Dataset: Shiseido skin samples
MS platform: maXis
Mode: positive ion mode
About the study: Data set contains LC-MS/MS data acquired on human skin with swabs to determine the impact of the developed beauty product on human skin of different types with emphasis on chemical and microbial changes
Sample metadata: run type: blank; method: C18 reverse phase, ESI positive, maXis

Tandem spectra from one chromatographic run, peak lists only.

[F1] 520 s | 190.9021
163.1039;999
150.1264;302

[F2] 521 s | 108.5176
98.5158;999

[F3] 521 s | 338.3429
338.3411;999
268.0973;123
197.0408;119
321.3155;102
141.0714;98
298.2004;98
294.2234;88
272.8707;87
236.1983;82
304.8668;79
153.1261;76
229.9329;74
228.9953;65
265.0498;63

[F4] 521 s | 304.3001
304.2998;999
262.9050;200
289.2784;179
285.2769;176
261.8882;171
302.1661;171
286.8091;166
302.1304;166
261.9213;162
233.8936;157
228.9023;142
162.9119;140
221.8778;135
136.0781;133

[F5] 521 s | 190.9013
149.9277;999
180.1288;999
167.9538;785
190.8989;607

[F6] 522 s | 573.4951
573.4962;999
322.7295;54
211.2364;52
232.1168;49
393.1763;49
311.1819;45
133.0872;41
215.1615;37
520.3037;37
389.3161;36
118.0932;35
177.1211;34
535.3571;33
564.3972;33

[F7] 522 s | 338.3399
338.3361;999
211.2050;705
90.0609;520
303.3063;514
251.1867;502
81.0713;479
112.1177;468
305.6759;381
323.3192;370
299.1446;364
325.1370;329
227.1144;300
291.3289;271
280.2068;162

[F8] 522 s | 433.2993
433.3027;999
431.2687;268
171.1760;216
158.0928;178
198.9923;178
233.0066;177
301.0769;166
229.0034;155
423.3406;153
216.9867;152
393.1900;152
180.8683;150
324.2032;148
405.4077;148

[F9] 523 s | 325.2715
325.2685;999
216.8926;230
302.2094;228
231.1529;226
190.8980;221
276.9390;200
323.1772;156
233.8905;144
309.1892;100

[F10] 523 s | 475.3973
475.3965;999
239.1111;215
473.2912;207
473.3112;190
172.0197;157
171.0142;139
221.0991;131
243.9283;116
239.1413;108
223.1196;95
225.1119;94
473.3603;94
149.9251;92
226.0407;82

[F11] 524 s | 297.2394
297.2404;999
279.2340;164
123.1160;139
257.1599;138
262.9340;120
197.1000;103
278.1795;84

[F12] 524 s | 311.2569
311.2581;999
195.1080;152
309.1455;124
309.2005;106
269.1503;94
294.2664;93
198.0975;84
309.2409;79
306.9920;36

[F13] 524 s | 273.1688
185.1338;999
211.0101;927
255.2280;890
271.2043;890
225.1234;878
161.0160;806
107.0693;782
108.9594;698
233.1496;698
271.1609;241

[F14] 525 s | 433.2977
433.2983;999
431.2734;519
229.0031;351
247.0121;287
232.9917;246
214.9887;167
139.1638;132
143.0151;132
210.9926;131
417.4117;123
202.1013;117
164.9792;115
220.0821;115
217.0019;113

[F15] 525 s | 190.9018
190.8986;999
133.0751;688
111.0641;311

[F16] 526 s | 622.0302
622.0348;999
117.0946;438
175.1312;316
233.1750;234
81.0289;189
291.2170;171
115.0823;156
322.7350;155
215.1511;146
103.0720;139
378.2828;137
135.1228;132
217.1480;130
415.9790;119

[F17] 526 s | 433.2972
433.2979;999
229.0042;523
232.9942;356
213.0061;300
247.0102;180
214.9907;141
249.0824;126
431.2775;123
178.9945;118
214.0062;116
199.0006;109
431.3805;103
149.0216;101
249.9855;95

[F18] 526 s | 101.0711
101.0721;999
100.1110;165
101.2617;86
101.4825;34

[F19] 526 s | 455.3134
455.3131;999
101.0628;130
435.3081;122
437.3332;107
436.3105;98
198.1920;97
391.7816;97
435.3722;97
305.0296;96
256.1770;86
214.9874;83
453.3171;78
450.9835;73
242.0068;70

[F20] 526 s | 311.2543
251.1353;999
268.0151;658
151.1504;573
290.9635;573
293.2065;457
255.2060;302

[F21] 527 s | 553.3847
553.3878;999
551.5131;332
551.3558;260
551.7000;216
282.2783;175
312.3260;137
124.0905;125
453.9670;123
223.1592;113
249.0089;112
383.1898;100
373.1111;97
535.5294;97
372.2128;94

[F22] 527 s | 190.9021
125.0719;999
161.0869;143

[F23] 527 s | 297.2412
297.2395;999
279.2486;137
184.8855;131
271.0904;126
281.2842;119
281.1291;115
132.9947;107
257.2538;107
140.0837;103
175.1275;98
282.1118;84
247.0088;58

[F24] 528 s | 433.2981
232.9940;999
213.0054;794
149.0221;748
247.0105;721
233.9976;424
194.9980;391
180.9834;357
431.2942;351
212.9770;330
190.9021;308
210.9861;299
228.9989;299
199.9868;296
178.9993;290

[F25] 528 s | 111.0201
111.0183;999
97.0068;920
100.0115;633
109.0204;625
92.9647;367

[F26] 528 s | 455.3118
455.3123;999
303.0893;80
311.2755;76
183.2207;70
412.8527;69
453.3792;67
382.3105;62
353.1656;56
228.0954;50
290.0176;48
282.2850;48
214.9964;42
320.3011;39
438.7217;37

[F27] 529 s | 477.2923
421.2339;999
365.1641;955
475.3954;899
171.0130;538
253.0403;516
309.1135;241
223.1225;236
155.0193;231
439.2486;229
153.0077;226
271.0505;217
366.1757;217
477.2920;202
422.2408;200

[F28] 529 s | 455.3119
455.3131;999
413.0173;96
323.3303;92
189.0155;78
453.3508;73
438.4103;70
248.8690;69
213.0042;62
343.9207;57
310.3224;50
422.4193;46
407.3581;39
385.2359;37
315.1489;24

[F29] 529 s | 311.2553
311.2528;999
309.1561;175
268.2931;164
117.0909;111
309.1971;107
257.1992;98
293.1343;96
118.0933;86
199.1461;60
199.8155;60
293.1760;46
304.0688;23

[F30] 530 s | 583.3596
190.9011;999
117.0921;958
583.3560;762
314.3376;585
445.2786;532
432.4169;443
502.2390;438
107.9722;431
311.1534;431
450.1592;426
412.3092;414
240.8880;402
221.2149;396
393.3527;384

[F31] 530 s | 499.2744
499.2761;999
497.3756;232
476.3893;87
480.2913;87
109.1015;62
333.3507;57
289.8349;55
372.2211;53
457.3217;52
483.3281;42
369.2468;42
422.7693;42
101.0718;40
177.9959;40

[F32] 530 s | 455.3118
455.3123;999
453.3596;232
413.0637;78
315.1516;73
333.1549;67
447.0721;55
209.1615;52
191.1786;47
401.9678;40
453.4340;31

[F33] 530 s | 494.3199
477.2876;999
421.2327;919
475.4097;712
481.6542;372
83.0814;370
95.0852;331
95.0145;328
309.1048;325
452.3360;316
484.2810;307
310.0995;263
153.0720;248
171.0155;245
253.0539;245

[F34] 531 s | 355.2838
355.2791;999
334.8951;148
188.0241;115
353.1499;115
353.3353;106
353.2989;99
238.9175;97
256.8122;87
319.3191;87
223.2080;83
172.1128;81
335.2701;65
315.8345;49

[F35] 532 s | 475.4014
475.4009;999
171.0145;752
253.0378;208
221.1138;163
253.0675;157
473.3549;150
239.1212;147
377.9606;140
172.1157;125
155.0163;124
423.0703;108
99.0293;102
353.3661;102
171.1252;100

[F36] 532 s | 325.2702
325.2706;999
159.0915;263
115.1090;208
253.1402;185
251.9255;147
214.0041;137
310.3127;114
261.8881;106
286.2333;94
309.7168;45
111.1178;31
307.2396;27

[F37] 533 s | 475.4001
475.3996;999
171.0130;262
223.1181;155
149.0464;93
221.1019;88
156.9956;87
270.9910;84
404.3346;84
172.0161;82
112.9985;78
472.3699;75
473.3117;74
408.0525;69
276.1117;68

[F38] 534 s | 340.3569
340.3573;999
116.1062;58
338.2394;50
105.0383;48
321.2286;46
324.3401;45
338.3522;42
157.1140;40
338.3299;38
228.2308;35
207.0540;34
135.1138;13
338.0881;6

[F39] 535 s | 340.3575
340.3595;999
321.9315;282
88.0735;244
206.2014;205
225.0443;198
279.2992;183
266.2051;171
179.1781;142
263.1290;133
338.3645;130
285.3022;104
114.0944;77
265.1882;43

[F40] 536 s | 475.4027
475.3993;999
171.0122;273
239.1147;162
435.1404;98
349.7445;96
137.0390;90
307.2661;81
138.0076;71
137.0089;67
407.3077;65
340.0758;63
95.0186;52
223.1169;51
421.2339;41

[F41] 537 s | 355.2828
355.2812;999
288.8324;251
331.2113;215
183.0443;208
346.2221;176
101.0738;163
332.2084;144
176.1381;142
103.0728;138
171.0077;131
247.9756;110
311.2141;99
319.0833;62

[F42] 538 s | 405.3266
405.3260;999
263.1556;156
334.2395;143
264.1525;78
205.0284;73
259.1469;70
229.0625;69
167.0525;67
325.2731;66
335.2457;65
247.1162;58
307.1656;57
369.2726;57
248.1305;55

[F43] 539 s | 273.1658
273.1695;999
174.0577;151
230.1025;146
139.1347;135
232.9503;134
249.9531;95
255.2048;82

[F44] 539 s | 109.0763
109.0765;999
90.5040;337

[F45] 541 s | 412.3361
412.3382;999
340.2416;203
174.1165;190
341.2545;190
244.0977;188
226.9225;183
279.0782;180
246.0907;170
285.1796;167
377.2669;159
366.3736;143
395.3847;141
375.4021;130
396.4152;123

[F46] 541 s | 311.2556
311.2565;999
293.1238;190
269.1289;142
197.2285;139
295.1296;122
101.0548;112
228.1435;110
309.2214;98
237.1087;95
97.1008;92
239.1537;90
295.1775;80

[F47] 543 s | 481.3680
226.2175;999
225.2321;451
299.3145;328
282.2826;309
198.1929;185
281.2994;147
254.2383;136
284.2860;134
283.2755;128
449.3279;124
439.1582;121
189.0590;117
243.2465;117
364.2255;111

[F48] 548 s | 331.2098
331.2099;999
329.2350;176
284.1619;172
225.2182;161
157.1068;153
290.8327;139
329.1542;137
238.0036;98
295.2011;96

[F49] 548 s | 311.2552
311.2586;999
200.1170;151
175.1389;101
242.1237;88
196.9874;87
288.1087;71
209.1154;69
294.2166;63

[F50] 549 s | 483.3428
483.3460;999
481.2543;207
467.2998;163
300.3106;129
191.0191;123
281.2938;122
99.0829;120
226.2105;117
170.0725;112
189.0341;112
329.1798;112
297.2364;108
460.0068;102
195.1003;97

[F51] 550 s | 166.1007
150.0651;999
125.0824;632

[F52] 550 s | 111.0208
109.0180;999
111.0200;890

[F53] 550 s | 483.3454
483.3475;999
481.2761;206
481.4753;158
297.1292;129
138.0610;117
300.3199;112
241.1942;102
227.2247;94
465.4230;90
440.1266;86
244.8429;81
425.3701;73
477.7559;70
466.1982;62

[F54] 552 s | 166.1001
166.0966;999
151.0507;191
124.0808;121

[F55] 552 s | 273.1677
273.1664;999
271.1880;449
271.1500;380
227.2498;366
231.0769;323
197.1167;319
195.1339;314
255.1691;244
256.1623;231
257.7318;140
257.8264;79

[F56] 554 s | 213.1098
213.1089;999
137.1047;118

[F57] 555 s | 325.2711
325.2748;999
158.9647;316
189.0464;264
181.0969;245
161.1280;226
261.8998;174
244.8833;139
279.9023;128
208.9065;101
281.1417;87
233.8928;60
246.1343;54

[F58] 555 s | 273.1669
273.1667;999
271.2054;124
132.9854;102
190.0940;101
271.1499;95

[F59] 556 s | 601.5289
601.5291;999
157.0819;147
233.1759;132
581.3298;119
346.3159;116
117.0923;113
85.0999;111
327.3351;111
585.5396;108
287.1365;96
447.3307;90
228.9474;89
279.2095;89
267.2892;88

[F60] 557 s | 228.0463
228.0444;999
114.0232;145
158.9680;138
183.9820;134
143.0865;133
86.9412;57
